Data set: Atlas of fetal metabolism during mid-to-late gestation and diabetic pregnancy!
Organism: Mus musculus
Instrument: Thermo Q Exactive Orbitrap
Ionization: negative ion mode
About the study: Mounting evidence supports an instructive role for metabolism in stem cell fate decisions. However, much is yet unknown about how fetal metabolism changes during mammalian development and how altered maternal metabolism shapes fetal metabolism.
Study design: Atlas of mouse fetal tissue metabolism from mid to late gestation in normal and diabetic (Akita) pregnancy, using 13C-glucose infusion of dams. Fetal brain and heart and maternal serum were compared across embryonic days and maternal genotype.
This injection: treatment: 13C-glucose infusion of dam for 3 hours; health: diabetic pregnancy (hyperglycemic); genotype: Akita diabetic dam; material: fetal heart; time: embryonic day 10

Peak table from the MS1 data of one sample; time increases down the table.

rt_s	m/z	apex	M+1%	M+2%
487	150.0552	1.9e4	-	-
491	146.0923	1.9e5	-	-
491	351.0930	1.6e5	18	-
491	297.0820	1.6e5	-	-
491	152.0106	1.6e5	-	-
491	225.0637	1.3e5	-	-
491	134.0458	1.2e5	-	-
491	189.0395	1.1e5	-	-
491	280.0351	8.1e4	-	-
491	321.1408	6.5e4	-	-
491	95.9604	5.9e4	-	-
491	200.0682	5.4e4	-	-
491	96.9785	5.1e4	-	-
491	534.1590	4.6e4	-	-
491	174.1001	4.3e4	-	-
491	219.0502	4.0e4	-	-
491	213.0159	4.0e4	-	-
491	190.0349	3.8e4	-	-
491	96.9587	3.6e4	-	-
491	407.0881	3.5e4	-	-
491	107.9328	3.4e4	-	-
491	98.9725	3.2e4	-	-
491	96.9650	3.1e4	-	-
491	247.0929	2.7e4	-	-
491	242.0663	2.7e4	-	-
491	327.0925	2.2e4	-	-
494	211.0238	2.1e5	-	-
494	131.0813	1.3e5	-	-
494	174.0637	1.2e5	-	-
494	174.0475	8.7e4	-	-
494	267.0717	6.8e4	-	-
494	180.9510	6.4e4	-	-
494	174.0462	5.9e4	-	-
494	382.0998	5.4e4	-	-
494	272.0537	5.1e4	-	-
494	283.1045	4.3e4	-	-
494	196.0236	3.8e4	-	-
494	490.1792	3.5e4	-	-
494	162.0395	3.2e4	-	-
494	279.0828	3.0e4	-	-
494	427.0877	2.7e4	-	-
494	449.1063	2.6e4	-	-
494	162.0297	2.2e4	-	-
497	130.0496	2.9e5	-	-
497	132.0116	1.9e5	-	-
497	114.0183	1.7e5	-	-
497	334.1249	1.7e5	-	-
497	343.1267	1.5e5	-	-
497	215.0317	9.6e4	-	-
497	329.0964	8.8e4	-	-
497	175.0367	6.3e4	-	-
497	132.0484	5.3e4	-	-
497	251.0767	3.8e4	-	-
497	365.1088	3.7e4	-	-
497	293.0193	3.3e4	-	-
497	147.0189	3.2e4	-	-
497	211.0348	2.5e4	-	-
497	143.0112	1.7e4	-	-
500	88.0390	2.7e5	-	-
500	301.0647	2.4e5	23	17
500	315.0951	2.0e5	-	-
500	132.0462	2.0e5	-	-
500	182.0423	1.6e5	-	-
500	132.0239	1.3e5	-	-
500	174.0659	1.2e5	-	-
500	174.0159	1.1e5	-	-
500	132.0341	1.1e5	-	-
500	142.0497	7.4e4	-	-
500	133.0261	6.4e4	-	-
500	343.9940	5.7e4	-	-
500	182.9293	5.6e4	-	-
500	132.0510	5.1e4	-	-
500	174.0083	4.6e4	-	-
500	266.0043	4.0e4	-	-
500	99.0072	3.9e4	-	-
500	137.0232	3.8e4	-	-
500	182.9987	3.0e4	-	-
500	371.1484	2.9e4	-	-
500	236.0767	2.8e4	-	-
500	247.0389	2.6e4	-	-
500	160.0827	2.6e4	-	-
500	357.1047	2.4e4	-	-
500	351.0797	1.8e4	-	-
504	287.0492	2.6e5	-	-
504	132.0135	1.6e5	-	-
504	300.0484	1.5e5	19	-
504	305.9950	1.3e5	-	-
504	131.9878	8.4e4	-	-
504	132.0331	8.3e4	-	-
504	132.0354	6.6e4	-	-
504	474.1451	6.3e4	-	-
504	343.1170	6.1e4	-	-
504	337.0773	5.9e4	-	-
504	193.0129	5.3e4	-	-
504	209.0119	3.9e4	-	-
504	184.9873	3.9e4	-	-
504	289.0558	3.0e4	-	-
504	383.9722	2.9e4	-	-
504	187.0236	2.9e4	-	-
504	323.0611	2.8e4	-	-
504	306.0490	2.7e4	-	-
504	257.0428	2.6e4	-	-
504	284.0385	2.1e4	-	-
504	250.0085	2.1e4	-	-
504	279.0264	2.1e4	-	-
504	204.0041	2.0e4	-	-
504	232.0357	1.8e4	-	-
507	154.0109	3.1e5	11	-
507	182.9910	1.3e5	-	-
507	184.0354	1.2e5	-	-
507	132.0688	1.0e5	-	-
507	235.9935	8.4e4	-	-
507	352.9962	8.4e4	-	-
507	194.0035	5.9e4	-	-
507	187.9869	5.5e4	-	-
507	354.9930	4.9e4	-	-
507	191.0093	4.7e4	-	-
507	264.0405	4.3e4	-	-
507	242.0430	4.2e4	-	-
507	214.0113	4.2e4	-	-
507	356.9919	3.2e4	-	-
507	366.0670	3.0e4	-	-
507	169.9847	2.6e4	-	-
507	162.0184	1.8e4	-	-
510	487.0988	2.6e5	17	-
510	558.0629	2.2e5	18	-
510	190.0134	1.1e5	-	-
510	243.0978	8.2e4	-	-
510	304.0435	7.3e4	-	-
510	292.0620	5.3e4	-	-
510	184.9867	4.8e4	-	-
510	259.1182	4.5e4	-	-
510	248.9831	4.4e4	-	-
510	428.0257	3.4e4	-	-
510	154.0244	3.2e4	-	-
510	423.0900	2.9e4	-	-
510	168.0294	2.9e4	-	-
510	83.0125	2.9e4	-	-
510	202.0346	2.8e4	-	-
510	129.0342	2.1e4	-	-
510	112.9979	2.0e4	-	-
510	243.0481	1.8e4	-	-
510	77.0131	1.4e4	-	-
513	274.1041	2.2e5	13	-
513	158.9508	1.5e5	-	-
513	243.0869	1.2e5	-	-
513	364.9841	1.1e5	-	-
513	236.9286	9.1e4	-	-
513	280.1032	8.6e4	-	-
513	363.0330	7.5e4	-	-
513	224.0230	6.3e4	-	-
513	207.0502	5.9e4	-	-
513	192.9871	5.8e4	-	-
513	332.9166	3.9e4	-	-
513	191.0480	3.6e4	-	-
513	260.0233	3.2e4	-	-
513	102.9553	3.0e4	-	-
513	417.0101	2.9e4	-	-
513	533.1344	2.3e4	-	-
513	293.0122	2.1e4	-	-
513	371.9737	1.5e4	-	-
516	87.0074	2.5e5	-	-
516	429.0571	1.8e5	-	-
516	111.0074	1.6e5	-	-
516	291.0119	1.1e5	-	-
516	85.0281	1.1e5	-	-
516	165.0392	1.0e5	-	-
516	390.9807	9.8e4	-	-
516	382.9949	9.7e4	-	-
516	273.0013	9.4e4	-	-
516	203.0665	7.8e4	-	-
516	405.0096	6.6e4	-	-
516	381.0436	6.1e4	-	-
516	372.9699	5.9e4	-	-
516	152.9793	5.5e4	-	-
516	313.0035	4.8e4	-	-
516	159.0035	4.4e4	-	-
516	442.9614	3.1e4	-	-
516	314.9574	3.1e4	-	-
516	213.0007	2.7e4	-	-
516	187.0136	2.6e4	-	-
516	295.0665	2.5e4	-	-
516	208.0456	2.1e4	-	-
516	389.9842	2.1e4	-	-
516	125.0231	1.8e4	-	-
520	401.0564	2.5e5	12	-
520	419.0672	1.8e5	-	-
520	383.0461	1.5e5	-	-
520	182.9551	1.0e5	-	-
520	345.0099	5.6e4	-	-
520	178.0338	5.3e4	-	-
520	515.0541	4.1e4	-	-
520	142.0139	3.9e4	-	-
520	294.9928	3.6e4	-	-
520	710.0434	3.1e4	-	-
520	326.0378	2.7e4	-	-
520	147.0103	2.7e4	-	-
520	226.0349	2.2e4	-	-
520	147.0238	2.1e4	-	-
520	468.9578	1.6e4	-	-
523	628.0556	3.0e5	24	13
523	163.0237	3.0e5	-	-
523	232.0098	2.5e5	-	-
523	612.0930	2.2e5	18	-
523	192.0170	1.5e5	-	-
523	258.0380	1.4e5	-	-
523	182.9371	1.2e5	-	-
523	426.0214	9.3e4	-	-
523	421.0634	9.2e4	-	-
523	817.1085	8.0e4	-	-
523	364.0271	7.3e4	-	-
523	611.0893	6.5e4	-	-
523	493.0257	5.9e4	-	-
523	382.0377	5.8e4	-	-
523	229.0823	5.5e4	-	-
523	839.0900	5.3e4	-	-
523	213.0151	4.9e4	-	-
523	650.0384	4.8e4	-	-
523	272.0026	4.5e4	-	-
523	644.0240	4.4e4	-	-
523	288.0055	4.3e4	-	-
523	402.0078	3.7e4	-	-
523	217.0346	3.6e4	-	-
523	120.9795	3.6e4	-	-
523	147.0085	3.5e4	-	-
523	421.1155	3.5e4	-	-
523	239.0159	3.0e4	-	-
523	265.9858	2.9e4	-	-
523	207.0142	2.7e4	-	-
523	190.9909	2.7e4	-	-
523	94.9691	2.6e4	-	-
523	147.0761	1.7e4	-	-
523	105.0180	1.7e4	-	-
523	226.9532	1.4e4	-	-
526	133.0130	3.3e5	-	-
526	613.1387	2.1e5	29	-
526	246.9675	2.0e5	-	-
526	338.9880	1.7e5	-	-
526	260.9930	1.7e5	-	-
526	171.9996	1.6e5	-	-
526	243.0270	1.2e5	-	-
526	73.0281	1.0e5	-	-
526	99.0074	8.5e4	-	-
526	324.9447	8.2e4	-	-
526	316.0338	6.4e4	-	-
526	190.9715	5.5e4	-	-
526	172.0240	5.3e4	-	-
526	513.1317	5.1e4	-	-
526	171.0402	4.9e4	-	-
526	129.9919	4.3e4	-	-
526	342.9554	4.3e4	-	-
526	328.9804	4.1e4	-	-
526	232.0244	4.1e4	-	-
526	253.0497	4.1e4	-	-
526	228.9570	3.5e4	-	-
526	273.0378	3.3e4	-	-
526	174.9460	2.9e4	-	-
526	206.0199	2.4e4	-	-
526	141.0179	2.3e4	-	-
526	164.0090	2.1e4	-	-
526	160.9609	2.0e4	-	-
526	233.0303	1.7e4	-	-
526	380.0777	1.7e4	-	-
526	131.0701	1.5e4	-	-
530	182.0086	2.2e5	8	-
530	298.0233	8.0e4	-	-
530	448.1122	5.4e4	-	-
530	251.0032	4.4e4	-	-
530	182.9462	3.3e4	-	-
530	182.9817	3.1e4	-	-
530	117.0316	2.9e4	-	-
530	184.9686	2.3e4	-	-
530	202.0713	1.6e4	-	-
530	179.0340	1.5e4	-	-
533	120.0190	1.9e5	-	-
533	233.0772	8.7e4	-	-
533	157.0130	8.4e4	-	-
533	195.0290	7.8e4	-	-
533	113.0230	7.1e4	-	-
533	310.0096	4.0e4	-	-
533	769.0742	3.7e4	-	-
533	182.9788	2.7e4	-	-
533	192.0289	2.7e4	-	-
533	265.0562	2.5e4	-	-
533	169.0134	2.1e4	-	-
533	207.0038	1.8e4	-	-
537	398.1296	2.2e5	14	-
537	122.0234	1.9e5	-	-
537	160.0239	1.8e5	-	-
537	239.0339	1.4e5	-	-
537	167.9961	1.2e5	-	-
537	123.0187	1.1e5	-	-
537	376.1177	1.0e5	-	-
537	208.0241	9.7e4	-	-
537	339.9792	4.8e4	-	-
537	140.0546	3.0e4	-	-
537	164.0341	2.8e4	-	-
537	221.0080	2.8e4	-	-
537	420.1097	2.5e4	-	-
537	140.0153	2.1e4	-	-
537	121.0138	1.6e4	-	-
537	116.9332	1.6e4	-	-
537	85.0030	1.6e4	-	-
537	222.9990	1.3e4	-	-
537	184.0241	1.3e4	-	-
540	161.9926	3.1e5	-	-
540	303.0124	3.1e5	-	-
540	78.9577	2.9e5	-	-
540	167.0087	1.7e5	-	-
540	217.9883	1.7e5	-	-
540	351.0990	1.5e5	11	-
540	201.9853	1.3e5	-	-
540	177.0395	1.2e5	-	-
540	182.9340	9.9e4	-	-
540	295.9660	9.1e4	-	-
540	444.0311	8.4e4	-	-
540	195.9684	8.1e4	-	-
540	347.0391	7.6e4	-	-
540	340.9968	6.2e4	-	-
540	318.9779	5.9e4	-	-
540	260.0884	5.7e4	-	-
540	324.9941	5.4e4	-	-
540	622.0678	5.0e4	-	-
540	266.0878	4.7e4	-	-
540	196.0241	4.3e4	-	-
540	219.9835	3.8e4	-	-
540	313.9767	3.3e4	-	-
540	321.9622	3.3e4	-	-
540	341.0384	3.2e4	-	-
540	539.1482	3.2e4	-	-
540	177.9665	3.1e4	-	-
540	399.9393	3.0e4	-	-
540	237.9879	2.9e4	-	-
540	263.9417	2.8e4	-	-
540	503.1607	2.8e4	-	-
540	318.9864	2.6e4	-	-
540	249.0148	2.6e4	-	-
540	380.9895	2.5e4	-	-
540	257.9813	2.3e4	-	-
540	295.0807	2.1e4	-	-
540	323.0771	2.0e4	-	-
540	138.9790	2.0e4	-	-
540	219.9773	1.8e4	-	-
540	283.9316	1.6e4	-	-
540	141.0076	1.4e4	-	-
540	72.9917	1.4e4	-	-
540	221.1815	1.3e4	-	-
540	116.9058	1.3e4	-	-
540	402.9717	1.2e4	-	-
544	193.0344	3.0e5	8	-
544	174.0397	2.4e5	-	-
544	194.9960	1.5e5	-	-
544	209.0195	1.5e5	-	-
544	180.0034	9.4e4	-	-
544	223.9934	8.7e4	-	-
544	219.0614	8.2e4	-	-
544	179.9907	7.0e4	-	-
544	182.8982	5.9e4	-	-
544	235.9613	5.4e4	-	-
544	274.1405	4.4e4	-	-
544	140.0283	4.3e4	-	-
544	466.0133	3.9e4	-	-
544	179.0089	3.9e4	-	-
544	165.0293	3.3e4	-	-
544	329.0548	3.3e4	-	-
544	140.0049	3.2e4	-	-
544	346.9758	3.1e4	-	-
544	308.0150	2.9e4	-	-
544	360.0103	2.9e4	-	-
544	239.9705	2.8e4	-	-
544	195.0147	2.7e4	-	-
544	217.9596	2.5e4	-	-
544	373.0805	2.4e4	-	-
544	145.0318	2.3e4	-	-
544	139.9670	2.3e4	-	-
544	188.9911	2.3e4	-	-
544	210.9859	2.2e4	-	-
544	144.9664	2.1e4	-	-
544	259.9702	1.9e4	-	-
544	324.9820	1.9e4	-	-
544	188.0190	1.9e4	-	-
544	351.0366	1.6e4	-	-
544	279.9633	1.6e4	-	-
544	275.9348	1.6e4	-	-
544	172.0969	1.3e4	-	-
547	138.0184	1.1e5	-	-
547	361.0066	1.1e5	-	-
547	229.0111	1.1e5	-	-
547	320.0745	1.0e5	-	-
547	342.0564	9.7e4	31	-
547	138.9901	5.6e4	-	-
547	210.0149	5.3e4	-	-
547	267.9577	5.2e4	-	-
547	235.0130	3.5e4	-	-
547	364.0386	3.2e4	-	-
547	328.0270	3.0e4	-	-
547	214.0348	2.5e4	-	-
547	301.9333	2.2e4	-	-
547	297.9719	1.8e4	-	-
547	139.9944	1.8e4	-	-
